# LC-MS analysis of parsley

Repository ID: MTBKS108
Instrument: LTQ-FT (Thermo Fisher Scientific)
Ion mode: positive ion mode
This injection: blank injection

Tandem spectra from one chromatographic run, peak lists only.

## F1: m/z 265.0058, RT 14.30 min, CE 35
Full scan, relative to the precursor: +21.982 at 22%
135.031|5 159.065|6 166.938|5 191.027|12 195.134|5 209.181|41 212.087|7 219.158|7 223.174|8 224.013|25 232.960|25 244.027|5 247.065|100 249.126|10

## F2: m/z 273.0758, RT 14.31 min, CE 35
118.918|5 123.110|4 203.075|4 217.148|5 223.181|4 231.784|57 235.167|4 239.760|4 240.760|40 245.269|8 249.731|5 252.021|4 255.038|100 256.140|8

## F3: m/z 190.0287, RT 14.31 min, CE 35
149.060|20 158.005|100 166.967|5 172.000|7

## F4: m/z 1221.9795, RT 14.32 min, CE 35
666.086|3 754.966|2 778.120|5 779.185|4 858.073|4 878.131|20 879.075|6 890.139|18 977.990|27 979.077|15 990.134|50 991.369|4 1090.133|100 1091.058|10

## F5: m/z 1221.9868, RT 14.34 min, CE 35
666.067|3 778.144|13 779.128|6 878.161|18 879.188|5 890.100|17 899.175|4 978.125|22 979.304|4 990.102|57 991.278|4 1070.286|4 1090.100|100 1091.271|9

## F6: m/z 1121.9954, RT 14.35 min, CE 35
758.471|4 766.382|4 778.187|18 870.356|2 878.403|19 879.256|3 880.444|2 890.099|35 891.134|3 990.128|100 991.190|13

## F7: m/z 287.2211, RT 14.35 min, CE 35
125.049|19 173.049|15 175.088|21 187.050|14 199.101|18 223.076|34 224.906|31 227.075|24 229.275|13 245.982|33 254.749|45 258.916|13 268.703|100 270.897|17

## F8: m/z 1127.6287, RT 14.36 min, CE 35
1109.756|100

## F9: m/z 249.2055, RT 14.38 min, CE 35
100.901|3 114.862|33 116.992|12 158.811|3 172.939|100 175.011|11 176.077|2 192.995|4 203.099|10 207.830|14 208.954|3 219.155|2 221.024|5 231.012|19

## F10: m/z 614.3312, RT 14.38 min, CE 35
238.055|61 523.860|36 544.936|100 569.619|29 571.068|68 572.891|44 577.763|42 581.905|91 585.711|30 586.730|33 596.216|93 596.860|82 598.492|61 605.702|52

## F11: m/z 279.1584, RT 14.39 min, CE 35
149.059|29 166.992|18 203.193|2 204.898|100 233.231|2 261.112|10

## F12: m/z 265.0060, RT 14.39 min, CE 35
110.965|7 121.019|8 129.005|7 148.957|8 165.175|10 182.017|9 209.031|12 210.905|8 223.889|36 232.788|10 236.897|14 247.113|100 248.916|59 255.077|18

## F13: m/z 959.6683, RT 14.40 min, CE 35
834.680|50 897.879|63 912.781|47 915.727|55 929.693|22 933.744|100 940.904|56

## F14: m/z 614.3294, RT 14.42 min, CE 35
223.027|13 284.008|7 417.423|36 502.123|69 535.630|41 544.775|40 569.924|17 572.808|100 576.901|66 590.228|32 593.716|25 594.835|9 596.631|63 598.821|29

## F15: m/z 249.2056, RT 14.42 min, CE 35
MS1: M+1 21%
100.885|5 114.863|27 116.991|13 173.016|100 174.900|6 190.824|2 192.922|5 203.078|4 205.081|4 208.014|12 208.944|4 228.816|3 231.017|23

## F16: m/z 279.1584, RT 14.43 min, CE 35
149.031|35 166.919|18 193.170|2 201.147|3 204.831|100 221.086|2 234.753|2 237.939|24 247.068|3 251.073|3 260.993|13

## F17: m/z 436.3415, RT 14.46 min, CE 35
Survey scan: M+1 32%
149.049|5 391.009|100 395.171|4 417.871|9 419.413|4

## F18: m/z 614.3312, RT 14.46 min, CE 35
367.152|100 430.222|60 464.453|31 528.611|15 567.640|60 570.740|71 573.132|81 575.934|38 591.010|82 595.393|29 596.043|39 596.798|27 602.766|84 612.437|32

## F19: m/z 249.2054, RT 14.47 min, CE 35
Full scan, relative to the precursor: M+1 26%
108.969|2 115.103|26 117.010|11 134.925|2 173.095|100 174.965|8 193.107|5 203.185|10 205.076|4 208.064|15 209.115|3 219.013|2 221.146|3 231.020|24

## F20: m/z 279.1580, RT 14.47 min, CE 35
148.977|25 166.961|13 200.988|3 203.208|3 204.250|4 204.900|100 233.166|3 235.000|2 237.770|17 242.973|3 246.942|5 251.224|2 260.967|11

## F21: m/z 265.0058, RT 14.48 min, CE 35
97.031|10 149.067|11 191.205|15 205.168|15 209.063|50 218.914|14 221.093|23 224.105|20 229.057|17 232.751|36 237.198|18 241.253|12 247.206|100 249.089|19

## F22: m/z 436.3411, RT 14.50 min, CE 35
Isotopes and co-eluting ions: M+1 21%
278.793|2 391.010|100 417.971|6

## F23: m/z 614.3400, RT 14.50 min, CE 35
350.990|45 525.183|21 550.731|74 553.425|20 568.021|20 570.572|26 572.540|49 575.617|24 586.698|29 596.011|25 596.881|92 597.726|55 605.142|100 608.018|84

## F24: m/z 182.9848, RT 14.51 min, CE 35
141.946|100

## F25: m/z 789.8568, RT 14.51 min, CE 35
743.581|56 744.274|100 763.177|11 771.823|62 772.753|80

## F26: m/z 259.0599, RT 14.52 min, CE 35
128.996|5 161.057|3 175.130|6 184.963|22 198.030|3 217.201|8 217.988|100 221.120|4 226.995|18 231.291|4 235.949|4 240.915|57 244.766|10 250.088|5

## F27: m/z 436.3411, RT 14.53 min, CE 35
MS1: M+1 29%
149.028|3 260.165|2 390.480|27 391.166|100 395.119|5 404.182|3 417.926|13 419.055|4

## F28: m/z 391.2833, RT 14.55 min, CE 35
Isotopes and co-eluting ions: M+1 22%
149.067|100 150.051|31 166.984|18 167.912|5 278.944|19 280.036|16 320.391|4 348.139|4 350.809|18 351.993|7 356.190|7 365.084|4 373.991|30 374.994|5

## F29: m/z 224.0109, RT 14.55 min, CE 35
138.036|7 139.079|5 148.109|5 152.122|11 153.089|24 178.174|10 182.956|65 192.018|34 202.941|5 205.855|100 207.013|66 208.055|37 209.943|6 212.146|8

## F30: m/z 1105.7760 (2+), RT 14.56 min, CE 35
1069.616|14 1088.166|52 1123.330|100

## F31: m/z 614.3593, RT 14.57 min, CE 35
286.852|26 458.710|6 549.613|10 551.387|63 578.637|100 586.952|53 595.946|26 599.065|93 599.684|42

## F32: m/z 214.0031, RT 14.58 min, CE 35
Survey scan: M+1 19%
127.088|2 158.060|4 172.970|100 195.962|25

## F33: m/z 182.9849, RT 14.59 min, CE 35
141.878|100 159.818|2

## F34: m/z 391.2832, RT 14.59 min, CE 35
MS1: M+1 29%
149.033|100 149.983|42 167.071|24 167.969|18 244.037|16 260.849|8 279.045|21 280.000|59 346.136|10 350.849|12 362.085|11 373.885|23 375.250|9 380.261|12

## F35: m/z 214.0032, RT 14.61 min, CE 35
69.065|3 127.080|3 157.949|9 170.871|3 172.967|100 190.888|2 196.081|28 197.094|4

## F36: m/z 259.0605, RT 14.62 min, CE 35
170.865|7 175.105|9 184.914|14 185.872|6 199.125|4 203.059|6 217.906|100 226.928|32 230.875|3 238.110|3 241.074|65 242.857|11 243.826|5 245.037|6

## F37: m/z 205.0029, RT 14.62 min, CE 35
86.877|8 95.129|9 148.960|39 159.056|10 161.043|29 162.945|43 164.011|96 172.923|33 174.890|8 177.148|18 181.138|8 182.040|10 187.058|100 189.925|20

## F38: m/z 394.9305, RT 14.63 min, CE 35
213.200|14 257.268|16 293.124|12 339.052|18 348.948|51 351.146|28 351.795|18 353.239|12 353.896|47 359.396|6 361.985|24 362.791|11 376.827|100 379.333|12

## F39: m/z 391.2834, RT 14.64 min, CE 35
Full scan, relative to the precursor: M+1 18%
149.026|100 150.082|46 166.876|14 167.924|11 278.848|31 279.762|20 347.030|9 350.885|8 353.935|5 360.155|8 373.915|20 375.059|11 376.034|8 379.448|7

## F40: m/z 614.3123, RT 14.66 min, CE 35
271.011|14 323.029|5 563.811|15 567.731|34 573.132|8 594.767|37 596.038|100 596.935|40 597.544|22 602.727|84

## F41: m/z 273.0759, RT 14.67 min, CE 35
142.859|3 163.169|5 172.106|4 198.031|3 201.123|4 213.165|3 217.013|9 230.258|5 231.050|3 231.885|24 240.868|65 242.881|4 245.994|3 255.072|100

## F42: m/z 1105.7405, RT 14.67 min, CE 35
1083.098|100

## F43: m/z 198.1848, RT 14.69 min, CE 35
69.038|57 78.954|24 80.997|53 82.977|100 92.987|44 95.031|61 97.032|98 100.044|34 107.073|63 111.097|38 114.029|30 121.106|77 156.099|24 180.010|40

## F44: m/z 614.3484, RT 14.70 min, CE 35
398.349|4 488.869|10 526.784|10 569.836|9 578.765|28 585.938|4 595.862|100 596.791|81

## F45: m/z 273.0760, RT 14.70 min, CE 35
174.981|7 213.178|5 217.260|8 230.176|4 231.089|11 232.120|21 240.298|5 240.965|71 243.053|5 245.022|7 255.017|100 258.738|5 263.719|4 270.155|6

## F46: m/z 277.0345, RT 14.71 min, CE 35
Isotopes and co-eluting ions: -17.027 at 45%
93.024|2 204.948|4 218.173|2 221.199|3 230.995|3 232.976|7 235.169|77 235.909|17 245.007|38 249.064|6 258.886|100 261.288|4 261.953|2 262.758|4

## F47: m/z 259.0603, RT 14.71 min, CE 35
128.996|7 174.184|2 185.045|15 188.204|3 213.138|3 214.999|5 216.100|3 217.937|100 222.978|3 227.016|32 231.072|11 235.818|16 240.986|79 244.822|7

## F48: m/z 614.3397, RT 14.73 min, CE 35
265.179|36 283.175|17 406.246|18 518.041|15 556.701|22 566.700|64 569.022|23 569.745|81 571.088|20 572.649|13 577.915|21 587.180|30 595.594|100 598.740|33

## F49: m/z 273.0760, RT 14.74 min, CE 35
143.171|3 147.175|4 148.984|4 151.088|3 163.118|4 203.078|6 205.042|3 223.195|6 226.949|9 231.816|41 240.813|67 245.178|4 250.116|5 255.077|100

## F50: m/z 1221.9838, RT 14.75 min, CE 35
666.054|9 778.140|13 846.240|4 857.943|4 867.050|5 878.219|27 890.082|16 957.971|4 978.156|20 979.303|4 990.091|41 1090.147|100 1091.115|17 1213.381|5

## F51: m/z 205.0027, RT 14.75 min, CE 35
106.895|3 123.049|5 148.969|42 159.062|10 161.041|18 162.977|13 164.003|56 172.836|41 175.034|6 177.114|8 180.851|5 182.040|13 187.002|100 190.050|13

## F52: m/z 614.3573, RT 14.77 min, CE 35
223.197|11 518.479|11 526.184|25 554.016|17 572.777|15 581.338|25 586.545|38 588.708|33 590.100|9 590.943|10 595.968|100 596.993|16 598.501|25 605.447|28

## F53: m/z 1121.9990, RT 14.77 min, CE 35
666.228|13 756.013|7 766.155|9 778.090|31 779.158|14 787.181|4 789.988|7 858.327|6 878.186|43 879.196|13 890.106|30 990.139|100 991.174|19 1104.348|4

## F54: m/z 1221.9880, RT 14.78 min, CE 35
758.192|3 766.245|5 778.211|9 866.133|8 878.069|19 879.199|6 890.188|23 978.005|17 979.108|5 990.065|51 991.232|3 1090.147|100 1091.344|7 1163.837|3

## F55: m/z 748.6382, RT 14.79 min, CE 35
660.669|17 702.544|19 704.850|100 708.947|40 710.663|14 731.971|6 732.978|74 734.001|62 737.625|44

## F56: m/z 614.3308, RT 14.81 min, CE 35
243.047|12 518.087|17 519.881|9 567.953|13 572.729|9 573.910|29 577.981|30 578.949|9 581.864|19 584.741|12 595.899|100 596.862|8 599.105|12 602.723|20

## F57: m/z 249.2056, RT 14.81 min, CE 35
101.087|3 115.022|23 116.994|9 132.996|2 173.056|100 175.003|13 193.158|7 203.084|6 205.143|5 207.252|4 208.013|14 208.955|3 220.913|3 231.109|30

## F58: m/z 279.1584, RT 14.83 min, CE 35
149.033|31 166.903|20 204.834|100 236.917|2 237.926|24 243.282|3 246.843|7 260.895|14

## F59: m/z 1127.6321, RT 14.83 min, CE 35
1086.542|100 1109.640|34

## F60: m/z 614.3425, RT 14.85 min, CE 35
322.862|17 335.075|32 478.164|8 521.107|10 541.357|7 568.510|22 570.684|10 573.731|16 585.013|19 590.292|59 595.815|100 597.168|50 603.830|10 612.298|16

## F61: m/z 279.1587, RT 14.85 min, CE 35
149.021|27 166.970|17 201.054|2 204.812|100 234.976|3 237.852|26 247.064|9 250.944|3 261.151|20

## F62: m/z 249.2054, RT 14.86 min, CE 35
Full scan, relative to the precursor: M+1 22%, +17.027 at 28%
100.928|5 115.028|22 117.011|13 172.999|100 174.903|11 191.016|3 193.049|8 203.006|5 205.084|4 206.844|5 207.972|15 209.070|4 220.960|5 230.993|36

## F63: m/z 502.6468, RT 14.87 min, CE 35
280.278|17 290.953|23 308.358|9 455.861|12 460.044|30 467.781|7 470.116|32 478.918|13 481.773|31 483.970|100 485.273|69 487.234|9 487.951|18 498.396|7

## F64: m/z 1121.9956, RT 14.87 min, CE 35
443.134|5 546.131|4 667.079|3 678.034|8 758.194|3 778.291|20 790.303|10 858.197|3 878.036|39 879.083|4 890.024|22 891.166|7 990.167|100 991.276|8

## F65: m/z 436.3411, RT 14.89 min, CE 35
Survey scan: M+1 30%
148.828|2 278.932|3 391.033|100 395.234|4 418.188|6 419.173|5

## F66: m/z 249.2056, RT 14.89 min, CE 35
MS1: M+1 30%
100.886|8 114.882|31 116.996|20 173.000|100 174.944|14 189.145|2 193.088|4 203.075|6 205.058|4 208.126|12 209.001|5 217.751|3 221.131|4 230.964|34

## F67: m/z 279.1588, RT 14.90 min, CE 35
149.036|34 166.977|15 204.173|9 204.962|100 234.907|3 236.119|3 237.979|23 246.990|7 251.052|3 260.895|10 264.069|2

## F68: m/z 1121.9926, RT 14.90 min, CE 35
532.336|2 567.048|3 644.464|2 647.142|2 757.927|3 777.731|7 778.488|7 790.137|8 878.179|33 879.313|3 890.238|17 970.227|2 990.141|100 991.119|8

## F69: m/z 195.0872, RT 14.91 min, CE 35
89.095|7 110.079|2 133.078|11 138.075|100 151.106|8 153.966|4 163.042|15 176.948|84 178.997|8 181.021|2

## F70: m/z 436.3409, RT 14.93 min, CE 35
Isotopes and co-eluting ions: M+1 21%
148.967|8 260.779|2 279.092|4 305.244|2 391.066|100 394.932|7 403.933|5 412.821|4 416.908|2 418.041|10 418.907|5

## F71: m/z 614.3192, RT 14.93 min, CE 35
443.814|17 455.505|23 502.892|20 516.004|25 524.077|27 559.498|55 567.766|100 571.024|41 573.540|35 577.797|41 583.866|42 587.936|26 595.591|98 597.378|76

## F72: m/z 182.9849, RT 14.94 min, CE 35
141.959|100

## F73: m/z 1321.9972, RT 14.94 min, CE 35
778.000|9 878.257|14 879.252|10 965.859|4 967.147|9 978.154|39 979.236|15 990.230|30 1078.279|13 1078.937|5 1090.163|55 1190.132|100 1191.156|12 1302.324|11

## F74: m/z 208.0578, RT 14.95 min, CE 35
132.982|4 134.019|6 138.056|13 146.043|3 152.090|14 162.052|3 163.947|3 166.896|100 176.040|22 178.065|4 179.900|3 184.932|28 189.969|30 192.132|5

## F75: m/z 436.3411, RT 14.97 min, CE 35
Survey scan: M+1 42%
149.074|4 260.198|3 279.126|4 390.400|11 391.033|100 394.886|4 403.827|2 417.911|10 419.040|4

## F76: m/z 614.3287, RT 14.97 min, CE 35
468.335|20 549.187|72 568.402|62 570.957|15 573.015|73 576.744|43 587.126|26 593.054|36 595.554|24 597.234|53 604.809|45 606.155|100

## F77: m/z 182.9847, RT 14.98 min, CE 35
141.882|100

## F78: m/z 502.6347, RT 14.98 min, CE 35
246.132|17 248.854|18 307.206|13 356.060|26 368.256|13 440.428|13 459.373|15 466.791|70 474.263|14 475.088|22 476.734|13 484.350|62 485.467|100 487.902|46

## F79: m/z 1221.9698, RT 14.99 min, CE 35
667.285|2 766.134|7 778.326|7 867.183|3 870.256|3 878.173|37 879.150|3 890.098|9 976.208|3 978.225|25 979.216|2 990.148|45 1090.091|100 1091.123|3

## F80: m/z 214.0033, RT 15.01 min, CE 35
69.018|2 88.044|4 127.134|3 157.962|16 172.995|100 181.902|3 196.027|48 197.128|3

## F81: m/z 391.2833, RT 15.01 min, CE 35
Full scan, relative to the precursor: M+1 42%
148.921|100 149.959|39 167.107|16 219.149|7 260.920|6 280.236|7 308.064|7 333.062|9 348.850|8 351.006|13 363.359|5 368.879|26 373.795|24 375.217|7

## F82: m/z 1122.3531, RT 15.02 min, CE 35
666.226|7 678.029|5 766.241|4 778.313|12 858.125|4 858.765|4 878.145|16 879.208|11 890.105|27 891.436|3 970.073|4 990.167|100 991.217|20 1102.872|6

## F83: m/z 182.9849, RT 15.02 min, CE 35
141.874|100

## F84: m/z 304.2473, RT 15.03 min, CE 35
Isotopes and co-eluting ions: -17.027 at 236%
198.174|8 199.016|5 228.071|4 234.064|11 248.150|5 258.827|14 260.223|3 261.012|5 262.904|55 264.009|8 277.213|4 280.864|17 286.169|100 286.977|58

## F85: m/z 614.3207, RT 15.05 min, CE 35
357.092|21 399.390|11 516.120|19 543.538|22 555.790|11 558.665|34 568.429|54 571.216|51 573.951|32 581.988|59 587.767|39 596.552|100 597.340|13 600.137|53

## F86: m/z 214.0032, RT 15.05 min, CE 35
68.916|2 88.041|6 97.044|2 126.892|6 157.128|2 158.017|14 169.981|3 171.140|4 172.965|100 181.859|2 196.018|53

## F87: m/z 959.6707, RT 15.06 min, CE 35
788.564|56 916.655|100

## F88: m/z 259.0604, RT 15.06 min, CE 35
109.049|3 128.845|5 146.984|5 174.052|3 179.100|3 184.998|30 187.189|4 202.825|11 217.998|100 228.910|7 230.247|5 231.202|12 241.039|71 244.980|3

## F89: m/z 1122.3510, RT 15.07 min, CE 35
646.099|5 654.050|3 766.269|8 778.138|14 790.302|6 858.288|4 878.215|30 879.213|8 879.956|4 889.558|3 890.240|33 891.174|4 990.128|100 991.096|26

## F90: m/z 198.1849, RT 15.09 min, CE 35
69.029|63 78.959|25 80.963|50 82.976|87 92.964|36 95.021|56 97.002|100 100.117|27 107.040|56 110.996|45 114.039|34 121.053|54 128.086|30 180.082|53

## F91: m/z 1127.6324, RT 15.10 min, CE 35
1089.520|38 1110.824|100
